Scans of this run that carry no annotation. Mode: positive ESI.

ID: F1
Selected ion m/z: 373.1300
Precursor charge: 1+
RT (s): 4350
 ProductMz     height
=====================
  332.1052        999
  304.1109        429
  350.1172        376
  335.0934        315
  288.0791        273
  308.0697        253
  326.0807        210
  290.0961        184
  368.1265         89
  290.0610         86
  318.0893         75
  306.0893         73
  276.0784         67
  304.0790         62

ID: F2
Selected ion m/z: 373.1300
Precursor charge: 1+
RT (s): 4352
 ProductMz     height
=====================
  332.1054        999
  350.1158        597
  304.1102        388
  335.0927        327
  288.0786        224
  368.1278        184
  326.0813        152
  308.0694        147
  290.0938        123
  318.0899         79
  290.0613         50
  306.0894         44
  276.0431         42
  101.8720         42

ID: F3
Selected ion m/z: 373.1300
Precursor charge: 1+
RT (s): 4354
 ProductMz     height
=====================
  332.1050        999
  304.1097        379
  350.1159        372
  288.0795        319
  335.0926        291
  326.0805        290
  308.0704        245
  290.0956         97
  318.0896         86
  368.1283         84
  306.0905         52
  324.7613         51
  264.0068         50
  304.0800         50

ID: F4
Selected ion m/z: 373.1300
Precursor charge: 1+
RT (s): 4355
 ProductMz     height
=====================
  332.1060        999
  304.1122        464
  350.1162        383
  308.0694        269
  335.0932        243
  288.0806        233
  326.0809        143
  368.1277        112
  366.3614         77
  318.0898         75
  290.0922         68
  260.7861         59
  110.9356         58
   64.9343         53

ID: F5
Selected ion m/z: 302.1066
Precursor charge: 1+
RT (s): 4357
 ProductMz     height
=====================
  297.0998        999
  279.0893        643
  261.0790        104
  297.1315         45
  274.8173         28
   80.9326         25

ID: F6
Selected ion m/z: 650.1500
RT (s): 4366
 ProductMz     height
=====================
  572.0873        999
  544.0941        845
  526.0822        816
  528.1020        783
  554.0792        773
  482.0924        448
  568.0916        432
  615.1102        403
  569.1055        390
  512.0703        370
  590.0967        359
  502.0831        357
  562.1042        325
  498.0910        305

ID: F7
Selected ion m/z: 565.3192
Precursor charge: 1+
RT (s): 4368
 ProductMz     height
=====================
  565.3159        999
  521.3259        820
  392.2677        187
  448.2570         62
  430.2491         41
  438.3207         37
  376.8991         36
  424.9479         34
  148.9000         27
   57.9682         27

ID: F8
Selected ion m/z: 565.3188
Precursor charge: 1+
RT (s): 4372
 ProductMz     height
=====================
  565.3154        999
  521.3260        880
  392.2686        202
  448.2589        121
  430.2513         67
  519.3102         30
  302.1272         24
  506.3025         20
  453.6630         14
  194.8078         13
  240.7634         13
  213.2118         12
  103.0130         11
   68.8864         10

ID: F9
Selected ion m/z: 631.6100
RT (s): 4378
 ProductMz     height
=====================
  543.0900        999
  571.0854        739
  483.0673        343
  567.0909        295
  525.0774        293
  499.1005        285
  585.1003        259
  511.0627        198
  497.0835        188
  481.0909        179
  557.1062        161
  553.0756        138
  527.0954        130
  509.0855        124

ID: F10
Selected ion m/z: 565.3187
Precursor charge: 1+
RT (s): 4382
 ProductMz     height
=====================
  565.3153        999
  521.3259        941
  392.2684        219
  448.2583        116
  430.2473        105
  519.3099         48
  506.3055         33
  404.2684         30
  302.1278         26
  504.3001         22
  290.1278         19
  368.1643         11
  489.3026         11

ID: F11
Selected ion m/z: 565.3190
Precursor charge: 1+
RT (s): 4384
 ProductMz     height
=====================
  565.3152        999
  521.3259        948
  392.2678        208
  430.2477        104
  448.2581        100
  519.3121         41
  506.3022         34
  302.1283         27
  404.2693         22
  489.2999         19
  290.1278         18
  391.2596         17
  368.1625         16
  504.2989         15

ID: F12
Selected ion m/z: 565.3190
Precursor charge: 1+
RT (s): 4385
 ProductMz     height
=====================
  565.3150        999
  521.3256        892
  392.2682        219
  448.2585        110
  430.2474        107
  519.3110         47
  506.3032         36
  404.2685         31
  302.1270         27
  504.2978         27
  391.2598         19
  326.1274         17
  290.1263         16
  489.3000         15

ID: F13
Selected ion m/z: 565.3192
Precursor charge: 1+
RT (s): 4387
 ProductMz     height
=====================
  565.3151        999
  521.3260        942
  392.2683        191
  448.2585        124
  430.2482         96
  519.3090         44
  506.3019         43
  302.1283         27
  489.2988         21
  404.2687         20
  504.3001         18
  326.1273         18
  368.1613         17
  391.2613         17

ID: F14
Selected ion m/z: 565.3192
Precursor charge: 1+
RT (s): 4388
 ProductMz     height
=====================
  565.3152        999
  521.3258        962
  392.2681        216
  448.2578        119
  430.2477         85
  506.3014         41
  519.3084         38
  302.1277         28
  404.2683         24
  504.3029         21
  391.2605         20
  368.1616         18
  326.1275         16
  290.1276         15

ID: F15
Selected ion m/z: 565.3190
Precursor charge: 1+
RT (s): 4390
 ProductMz     height
=====================
  565.3152        999
  521.3259        858
  392.2678        197
  448.2583        129
  430.2476         88
  519.3101         42
  506.3023         37
  302.1278         31
  504.3004         22
  489.2994         18
  404.2690         17
  290.1267         15
  326.1266         14
  520.3173         12

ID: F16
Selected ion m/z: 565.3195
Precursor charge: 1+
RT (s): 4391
 ProductMz     height
=====================
  565.3152        999
  521.3257        830
  392.2679        177
  448.2582        121
  430.2482         75
  506.3031         35
  519.3092         28
  302.1277         26
  404.2675         25
  217.0486         24
  504.2976         17
  290.1274         15
  489.3018         13
  368.1602         13

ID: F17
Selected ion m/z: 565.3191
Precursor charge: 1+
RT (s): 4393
 ProductMz     height
=====================
  565.3152        999
  521.3259        875
  392.2679        185
  448.2583        119
  430.2478         95
  506.3021         40
  217.0486         36
  519.3081         36
  302.1287         23
  504.3003         21
  489.2996         20
  290.1283         16
  404.2679         15
  520.3191         15

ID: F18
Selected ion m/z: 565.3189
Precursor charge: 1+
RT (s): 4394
 ProductMz     height
=====================
  565.3153        999
  521.3259        924
  392.2680        222
  448.2582        124
  430.2488         96
  519.3105         44
  217.0484         34
  506.3010         32
  290.1270         23
  302.1266         23
  326.1262         21
  368.1608         17
  489.2996         10
  404.2693         10

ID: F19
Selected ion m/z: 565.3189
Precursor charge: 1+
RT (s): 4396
 ProductMz     height
=====================
  565.3152        999
  521.3260        897
  392.2679        205
  448.2585        104
  430.2477        100
  519.3097         43
  506.3031         35
  404.2682         26
  302.1285         25
  326.1285         21
  290.1288         19
  504.2978         19
  217.0485         16
  489.3009         10

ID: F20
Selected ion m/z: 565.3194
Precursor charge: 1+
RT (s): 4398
 ProductMz     height
=====================
  565.3152        999
  521.3256        838
  392.2678        205
  448.2575        107
  430.2470         97
  506.3021         47
  519.3107         37
  302.1282         27
  404.2704         27
  504.2998         13
  368.1631         13
  290.1276         13
  489.2923         11
  520.3170         10

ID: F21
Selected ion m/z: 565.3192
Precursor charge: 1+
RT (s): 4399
 ProductMz     height
=====================
  565.3156        999
  521.3259        991
  392.2685        202
  448.2585        123
  430.2471        104
  506.3011         43
  519.3135         37
  302.1284         18
  504.2999         17
  391.2622         15
  404.2683         13
  489.3030         12
  326.1267         11
  368.1622         10

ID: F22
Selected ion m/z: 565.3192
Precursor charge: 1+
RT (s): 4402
 ProductMz     height
=====================
  565.3152        999
  521.3257        902
  392.2683        180
  448.2564        109
  430.2493        109
  506.3037         45
  519.3103         22
  530.2153         17
  404.2676         13
  392.3690         13
  159.8293         13
  309.1972         12
  425.0044         12
  302.1258         12

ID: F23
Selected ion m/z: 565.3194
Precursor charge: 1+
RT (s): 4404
 ProductMz     height
=====================
  565.3152        999
  521.3254        963
  392.2682        204
  448.2578        147
  430.2492        112
  530.2137         67
  506.3034         22
  326.1280         21
  489.2949         20
  231.9578         19
  194.9804         18
  369.2197         18
  196.8237         17
  288.1765         16

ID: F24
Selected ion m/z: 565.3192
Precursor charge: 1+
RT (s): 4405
 ProductMz     height
=====================
  565.3149        999
  521.3264        877
  392.2703        194
  448.2571         61
  430.2494         57
  453.8380         33
   97.9511         31
  262.2186         28

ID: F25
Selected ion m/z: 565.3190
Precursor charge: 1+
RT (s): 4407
 ProductMz     height
=====================
  565.3160        999
  521.3261        934
  392.2694        211
  448.2580         79
  430.2476         53
  325.1494         45
   88.9046         41
  465.2062         40
  259.0609         39
  178.1028         38
  388.6709         38
  290.9615         36
  382.1054         36

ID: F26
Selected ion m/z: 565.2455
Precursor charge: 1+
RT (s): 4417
 ProductMz     height
=====================
  217.0487        999
  419.1848        409
  437.1928        287
  521.3254        230
  233.0804        177
  301.0700         80
  205.1213         71
  259.0600         66
   63.9334         62
  363.1326         50
  460.3019         47
  189.0534         47
  459.2562         47
  172.1972         42

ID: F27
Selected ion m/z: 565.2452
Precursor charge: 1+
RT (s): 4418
 ProductMz     height
=====================
  217.0487        999
  521.3256        334
  419.1852        321
  437.1965        222
  205.1222        119
  493.7584         94
  189.0529         91
  301.0671         86
  519.2256         83
  259.0595         71
  101.9588         68
  382.1331         68
  233.0774         67
  322.9975         64

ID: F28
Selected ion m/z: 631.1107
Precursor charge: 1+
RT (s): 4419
 ProductMz     height
=====================
  567.0893        999
  543.0926        650
  571.0874        526
  595.0822        438
  613.0959        401
  553.0704        338
  525.0803        282
  585.0964        206
  554.0867        171
  451.0659         89
  569.1027         74
  511.0615         71
  483.0663         55
  495.5272         54

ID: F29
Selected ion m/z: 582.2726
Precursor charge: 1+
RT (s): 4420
 ProductMz     height
=====================
  264.1948        999
  217.0488        632
  301.0699        476
  353.0647        289
  546.2432        206
  528.2438        154
  460.5251         68
  259.0614         55
  420.8299         53
  288.2694         48
  482.8210         48
  256.1698         44

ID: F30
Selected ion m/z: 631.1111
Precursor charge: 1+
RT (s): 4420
 ProductMz     height
=====================
  567.0903        999
  543.0889        622
  613.0914        537
  595.0865        512
  571.0850        467
  553.0742        337
  525.0791        302
  554.0803        121
  585.0988        107
  479.0754         90
  569.1038         89
  497.0821         88
  483.0660         83
  451.0654         81

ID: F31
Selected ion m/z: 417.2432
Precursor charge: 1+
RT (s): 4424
 ProductMz     height
=====================
  122.0268        999
  164.0369        445
  358.2010        276
  236.2004        235
  219.1744        141
  254.2102        130
  191.1789         70
  146.0264         67
   83.0860         65
  307.0521         61
  132.0109         56
  264.8809         55

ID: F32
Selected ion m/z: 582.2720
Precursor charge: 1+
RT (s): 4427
 ProductMz     height
=====================
  264.1949        999
  301.0699        379
  288.1962        132
  546.2461        100
  217.0485         97
  332.1852         73
  401.4939         71
  435.4270         66
  258.9313         66
  208.1189         65
  197.8380         64
  475.9890         64
  207.1676         59
   50.9299         50

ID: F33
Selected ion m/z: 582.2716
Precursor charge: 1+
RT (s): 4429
 ProductMz     height
=====================
  264.1947        999
  301.0708        373
  546.2452        133
  288.1961        110
  225.0485         76
  286.9171         76
  374.1902         75
  232.8619         74
  473.2548         65

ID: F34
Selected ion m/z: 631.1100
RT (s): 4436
 ProductMz     height
=====================
  239.1173        999
  328.4054        753
  499.5685        698
   95.0513        695
   59.9741        613
   55.0118        605

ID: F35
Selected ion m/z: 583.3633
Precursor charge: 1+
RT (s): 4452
 ProductMz     height
=====================
  583.3622        999
  466.3038        292
  522.3336        213
  394.2827        206
  436.2956         82
  535.3394         56
  523.3421         55
  507.3111         27
  338.8872         17
  197.2192         15
  139.0666         15
  152.1868         14
   62.0081         13

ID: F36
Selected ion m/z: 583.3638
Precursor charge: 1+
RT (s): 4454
 ProductMz     height
=====================
  583.3617        999
  466.3071        258
  522.3304        257
  394.2845        162
  436.2949         56
  535.3363         40
  370.9411         36

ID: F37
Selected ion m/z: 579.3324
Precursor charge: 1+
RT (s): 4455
 ProductMz     height
=====================
  579.3315        999
  392.2678        394
  462.2749        114
  430.2468         54
  519.3112         40
  508.7500         28
  476.8183         28
  271.0138         25

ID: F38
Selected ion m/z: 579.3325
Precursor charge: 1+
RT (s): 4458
 ProductMz     height
=====================
  579.3311        999
  392.2683        396
  462.2740        121
  430.2469         51
  282.7590         22
  408.9807         21

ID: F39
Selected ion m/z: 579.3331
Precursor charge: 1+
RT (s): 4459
 ProductMz     height
=====================
  579.3296        999
  392.2685        537
  462.2744        147
  430.2471        126
  276.1401         29
  396.6630         27
  564.5601         24
  170.2020         22

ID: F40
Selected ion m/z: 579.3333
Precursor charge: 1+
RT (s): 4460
 ProductMz     height
=====================
  579.3301        999
  392.2682        318
  430.2462        106
  462.2764         46
  511.5718         38
  330.6930         29
  345.1986         27
  357.0938         27
  162.0126         26
  147.1360         26

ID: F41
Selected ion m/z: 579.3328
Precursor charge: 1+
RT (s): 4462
 ProductMz     height
=====================
  579.3305        999
  392.2672        353
  462.2733        114
  430.2466         42
  519.3141         36
   82.1000         22
   75.9963         21

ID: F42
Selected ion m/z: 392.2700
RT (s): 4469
 ProductMz     height
=====================
  392.2683        999
  149.0231        193
  150.0264        130
  377.2424         24
   71.0861         19
   60.0177         16
   53.9655         16
   51.9245         15

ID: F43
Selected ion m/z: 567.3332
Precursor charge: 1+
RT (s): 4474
 ProductMz     height
=====================
  523.3411        999
  567.3305        668
  394.2824        200
  432.2647        184
  450.2729        139
  302.1263         44
  477.0528         35
  253.2113         31
  565.3226         30
  231.7875         27
  290.1268         27
  115.1171         25
  134.9722         24

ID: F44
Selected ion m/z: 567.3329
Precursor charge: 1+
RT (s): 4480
 ProductMz     height
=====================
  523.3412        999
  567.3317        789
  394.2805        269
  450.2735        217
  432.2642        145
  340.0091         42
  311.6717         42
  174.9689         40
  151.9412         39
  269.8582         39
  162.1507         36
  246.2132         35
   60.9786         34

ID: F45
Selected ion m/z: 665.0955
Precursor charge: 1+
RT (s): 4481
 ProductMz     height
=====================
  569.0520        999
  583.0684        715
  523.0463        641
  629.0726        551
  587.0622        399
  559.0677        398
  509.0315        364
  499.0481        333
  513.0640        333
  537.0613        279
  611.0585        207
  541.0565        182
  647.0797        181
  551.0397        177

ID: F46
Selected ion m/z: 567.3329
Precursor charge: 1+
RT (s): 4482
 ProductMz     height
=====================
  523.3419        999
  567.3308        626
  394.2847        182
  432.2623        179
  450.2741        134
  521.3221         40
  221.7729         32
  336.8012         32
  107.9575         30
   97.8628         29
   87.9181         27

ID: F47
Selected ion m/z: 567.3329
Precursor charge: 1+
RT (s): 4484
 ProductMz     height
=====================
  523.3413        999
  567.3310        654
  394.2841        248
  432.2631        182
  450.2734        136
  521.3257         60
  326.1276         56
  368.1619         33
  508.3161         27
  297.0750         23
  302.1298         22
  406.2892         20
  506.3153         19
  235.7728         15

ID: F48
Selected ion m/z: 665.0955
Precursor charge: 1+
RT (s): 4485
 ProductMz     height
=====================
  569.0497        999
  583.0667        807
  523.0470        688
  629.0743        607
  559.0646        584
  587.0616        446
  509.0323        408
  513.0630        377
  537.0602        286
  499.0467        285
  647.0789        234
  541.0560        114
  551.0427        112
  495.0529         99

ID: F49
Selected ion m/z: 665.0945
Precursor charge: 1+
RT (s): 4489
 ProductMz     height
=====================
  569.0528        999
  583.0679        720
  523.0469        636
  629.0681        495
  559.0655        364
  509.0301        325
  513.0624        301
  499.0440        291
  587.0629        228
  647.0806        218
  537.0635        205
  585.0831        117
  539.0717         85
  555.0729         83

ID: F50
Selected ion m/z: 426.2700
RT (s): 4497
 ProductMz     height
=====================
  393.2758        999
  228.0890        464
   59.0499        428
  408.2629        396
  200.0936        350
  426.2716        238
  177.0650        213
  253.1194        190
  252.1124        187
  378.2522        116
  268.1073        108
  366.2531        104
  380.2673         62
  359.2327         61

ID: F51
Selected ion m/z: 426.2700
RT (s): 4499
 ProductMz     height
=====================
  393.2763        999
  408.2638        491
   59.0500        480
  228.0894        338
  200.0938        317
  426.2729        276
  177.0649        258
  378.2535        176
  253.1202        175
  252.1129        174
  268.1078         82
  409.2518         79
  380.2680         60
  189.0657         57

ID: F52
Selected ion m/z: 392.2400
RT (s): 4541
 ProductMz     height
=====================
  149.0230        999
  217.1577        426
  150.0260        389
  199.1478        301
  364.2346        227
  202.0594        220
  176.0806        194
   71.0862        148
  189.1626        132
  320.1690        106
  382.3261        103
  220.0966         96
   50.9976         73

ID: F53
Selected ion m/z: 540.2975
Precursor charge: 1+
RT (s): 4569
 ProductMz     height
=====================
  263.1994        999
  215.0692        598
  307.1898        542
  219.0640        464
  261.0758        411
  523.2657        262
  289.1774        178
  243.0645        131
  175.0756        108
  505.2562         94
  479.2786         85
  177.0542         79
  198.1578         65
  384.3325         62

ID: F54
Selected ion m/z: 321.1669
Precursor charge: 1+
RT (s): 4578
 ProductMz     height
=====================
   57.0707        999
  100.0759        585
  156.1378        575
   72.0450         96

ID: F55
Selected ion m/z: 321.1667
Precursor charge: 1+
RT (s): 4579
 ProductMz     height
=====================
   57.0707        999
  156.1378        510
  100.0759        500
   72.0451         81

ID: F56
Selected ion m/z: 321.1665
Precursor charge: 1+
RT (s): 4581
 ProductMz     height
=====================
   57.0707        999
  156.1378        626
  100.0759        588
   72.0450        111

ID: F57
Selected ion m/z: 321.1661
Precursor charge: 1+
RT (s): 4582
 ProductMz     height
=====================
   57.0707        999
  156.1378        552
  100.0759        551
   72.0451         97

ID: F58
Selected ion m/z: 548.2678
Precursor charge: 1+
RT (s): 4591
 ProductMz     height
=====================
  356.2209        999
  512.2424        676
  338.2106        425
  530.2511        412
  272.2005        349
  316.1903        257
  217.0488        224
  548.2639        177
  298.1794         85
  382.1996         78
  310.2140         68
  401.2187         54
  398.2323         54
  193.0496         51

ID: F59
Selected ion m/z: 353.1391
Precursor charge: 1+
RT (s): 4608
 ProductMz     height
=====================
   57.0707        999
  100.0760        897
  156.1378        504
   72.0451        186

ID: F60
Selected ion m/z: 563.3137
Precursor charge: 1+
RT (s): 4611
 ProductMz     height
=====================
  382.1271        999
  230.1168        310
  463.2221        172
  563.3100        107
  149.0227         84
  481.2332         45
  364.1138         44
  248.1274         36
  464.2055         31
   69.0708         23
  166.0493         23
  148.0395         13
   59.0499         12

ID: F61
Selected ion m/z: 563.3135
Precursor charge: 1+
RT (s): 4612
 ProductMz     height
=====================
  382.1271        999
  230.1169        305
  463.2216        155
  563.3096        105
  149.0230         95
  364.1140         42
  481.2323         38
  248.1275         38
   69.0707         37
  166.0497         30
  464.2053         21
  148.0391         14

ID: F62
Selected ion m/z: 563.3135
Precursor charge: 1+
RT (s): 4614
 ProductMz     height
=====================
  382.1271        999
  230.1169        293
  463.2212        169
  563.3074        143
  149.0228         93
  248.1279         42
  481.2307         39
  364.1178         33
   69.0707         32
   59.0498         30
  166.0503         19
  133.0282         16
  148.0393         14
  464.2076         13

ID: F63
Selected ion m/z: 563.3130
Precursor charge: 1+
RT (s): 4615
 ProductMz     height
=====================
  382.1271        999
  230.1164        351
  463.2227        171
  563.3103         95
   59.0500         47
  364.1177         40
  149.0233         40
  493.5896         26
  481.2351         26
  464.2054         26
  479.4926         22
  140.0044         21
  265.7713         20
   60.9891         18

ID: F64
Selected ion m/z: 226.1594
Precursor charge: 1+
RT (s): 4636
 ProductMz     height
=====================
  226.1582        999
  117.9797        139
  161.9690        124
  162.0068         48
  150.0544         22
  116.9717         21
   84.9602         20
  180.0176         12
  143.9585         11
  179.9794         11
  132.9666         11
  140.9950         10
  143.9961          9
  220.9055          9

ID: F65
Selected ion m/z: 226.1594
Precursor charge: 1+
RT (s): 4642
 ProductMz     height
=====================
  226.1582        999
  117.9797        384
  161.9692        381
  162.0075        119
  179.9788         86
  139.9874         54
   84.9602         53
  143.9583         53
  150.0546         47
  132.9665         30
  114.9561         28
  116.9721         27
  140.9954         24
  143.9964         23

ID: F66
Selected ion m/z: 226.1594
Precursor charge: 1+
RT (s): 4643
 ProductMz     height
=====================
  117.9797        999
  161.9691        790
  226.1581        649
  162.0069        286
  179.9797        179
  143.9587        123
   84.9602        122
  114.9566         74
  150.0549         64
  139.9875         64
  116.9721         63
  220.9068         63
  132.9668         59
  140.9959         57

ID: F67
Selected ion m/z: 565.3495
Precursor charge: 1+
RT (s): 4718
 ProductMz     height
=====================
  311.2932        999
  398.3606        453
  194.0087        182
  406.1023         16

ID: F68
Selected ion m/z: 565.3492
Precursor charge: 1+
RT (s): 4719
 ProductMz     height
=====================
  311.2932        999
  398.3617        346
  194.0089        173
  177.9832         11

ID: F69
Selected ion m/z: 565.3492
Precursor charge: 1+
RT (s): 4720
 ProductMz     height
=====================
  311.2932        999
  398.3613        369
  194.0085        222

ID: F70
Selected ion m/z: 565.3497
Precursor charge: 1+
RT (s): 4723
 ProductMz     height
=====================
  311.2932        999
  398.3617        378
  194.0086        198

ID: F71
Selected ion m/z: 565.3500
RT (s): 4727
 ProductMz     height
=====================
  311.2925        999
  398.3604        377
  194.0088        241
   89.0603        152
  149.8433         34
   53.0548         26

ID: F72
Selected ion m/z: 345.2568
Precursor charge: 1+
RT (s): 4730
 ProductMz     height
=====================
   57.0707        999
  156.1378        513
  100.0760        110
  345.2529         22
  250.1888         14

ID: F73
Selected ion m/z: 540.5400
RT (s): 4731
 ProductMz     height
=====================
  540.5334        999
  256.2626        900
  311.2932        716
  284.2936        453
  283.2627        328
   59.0500        138
  274.2728         40
   88.0759         32
  416.3234         24
  102.0917         23
  232.2488         23
  179.1235         22
  218.7975         21
   64.9469         19

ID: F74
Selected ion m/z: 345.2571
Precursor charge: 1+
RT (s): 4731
 ProductMz     height
=====================
   57.0707        999
  156.1379        521
  100.0760        155
  345.2545         28
   62.0393         12
   89.9555         12

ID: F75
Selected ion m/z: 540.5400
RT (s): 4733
 ProductMz     height
=====================
  540.5327        999
  311.2931        773
  256.2622        768
  284.2946        388
  283.2629        317
   59.0501         83
  353.2396         53
  274.2725         49
  509.0792         48
  141.8131         48
  169.2062         47
  478.3029         47
   88.0761         46
  300.1770         42

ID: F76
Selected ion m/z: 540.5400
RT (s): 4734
 ProductMz     height
=====================
  540.5338        999
  256.2627        810
  311.2933        542
  284.2943        370
  283.2624        280
   59.0501         68
  511.9908         37
  216.1380         36
  272.2589         34
  509.1019         33
  110.8790         31
  163.1371         28
   69.9531         27

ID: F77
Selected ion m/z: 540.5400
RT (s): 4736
 ProductMz     height
=====================
  540.5328        999
  256.2625        752
  311.2939        599
  284.2942        435
  283.2631        246
   59.0500         49
   88.0763         37
  274.2725         35
  511.3275         34
  144.0616         32
  102.0914         32

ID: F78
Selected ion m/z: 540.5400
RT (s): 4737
 ProductMz     height
=====================
  540.5331        999
  256.2625        828
  311.2935        716
  283.2621        370
  284.2939        308
   59.0498        130
  274.2745         47
  102.0923         40
  380.2057         39
  143.1023         35
  126.8698         34
  134.9958         33
   99.9070         33
   88.0767         31

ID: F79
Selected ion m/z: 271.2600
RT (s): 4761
 ProductMz     height
=====================
  173.1323        999
   57.0708        967
  103.0757        959
  187.1472        930
   95.0860        751
  123.1171        711
   83.0861        642
  215.1793        633
   71.0862        572
  108.1303        491
   67.9263        481

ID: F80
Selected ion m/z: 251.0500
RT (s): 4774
 ProductMz     height
=====================
  139.0392        999
   77.9764        688

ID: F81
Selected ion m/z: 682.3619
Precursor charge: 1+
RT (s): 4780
 ProductMz     height
=====================
  581.2419        999
  525.1774        360
  637.3036        111
  626.0161         64
  551.0356         53
  259.2376         52
   50.9928         44

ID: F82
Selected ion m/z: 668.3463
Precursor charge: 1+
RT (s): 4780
 ProductMz     height
=====================
  581.2412        999
  525.1777        422
  637.3028        195
  393.0834         89
  337.0219         85
  300.7072         54
  478.9308         54
   92.0981         49
  116.0580         47

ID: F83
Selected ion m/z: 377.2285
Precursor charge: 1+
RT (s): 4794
 ProductMz     height
=====================
   57.0707        999
  156.1378        567
  100.0759        150
  118.0860         12

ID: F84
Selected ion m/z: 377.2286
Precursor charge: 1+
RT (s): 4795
 ProductMz     height
=====================
   57.0707        999
  156.1377        539
  100.0759        123
  118.0861         12

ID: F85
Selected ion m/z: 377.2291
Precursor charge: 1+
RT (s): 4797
 ProductMz     height
=====================
   57.0707        999
  156.1378        526
  100.0759        140

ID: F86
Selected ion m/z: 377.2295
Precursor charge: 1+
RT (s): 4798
 ProductMz     height
=====================
   57.0707        999
  156.1379        514
  100.0759        129

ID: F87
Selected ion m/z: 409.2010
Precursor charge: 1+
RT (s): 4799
 ProductMz     height
=====================
   57.0707        999
  156.1379        545
  100.0760        121
  366.7271         17
  362.3241         17
  202.9946         17
  108.9877         16
  137.1521         15

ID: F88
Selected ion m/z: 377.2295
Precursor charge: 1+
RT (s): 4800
 ProductMz     height
=====================
   57.0707        999
  156.1378        521
  100.0760        158
  365.1802         20
  184.0199         18
  103.0898         16

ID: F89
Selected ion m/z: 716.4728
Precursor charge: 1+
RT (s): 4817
 ProductMz     height
=====================
  309.1320        999
  365.1948        586
  457.1812        340
  415.1753        213
  219.1737        196
  513.2469         78
  569.3140         68
  291.7839         62
  527.3010         61
  149.0598         55
   96.0960         54
  163.1112         50
   59.0500         49
   58.0670         47

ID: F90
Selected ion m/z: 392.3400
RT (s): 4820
 ProductMz     height
=====================
   87.0444        999
  149.0231        169
  377.2937         88
  290.7121         73

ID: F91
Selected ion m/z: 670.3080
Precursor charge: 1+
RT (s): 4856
 ProductMz     height
=====================
  597.2176        999
  541.1553        750
  653.2806        337
  329.0966        243
  409.0625        200
   99.0267        102
  352.9995         96
  485.0948         78
   57.0708         35
  255.0228         25
  596.6177         22
  107.9586         20
  137.9620         17
   53.9655         16

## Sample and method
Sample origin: Streptomyces coelicolor
Instrument: Diones UltiMate 3000
Preparation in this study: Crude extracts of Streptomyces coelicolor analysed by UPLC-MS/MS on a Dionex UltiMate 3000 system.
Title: Streptomyces data August 2019
Keywords: Streptomyces
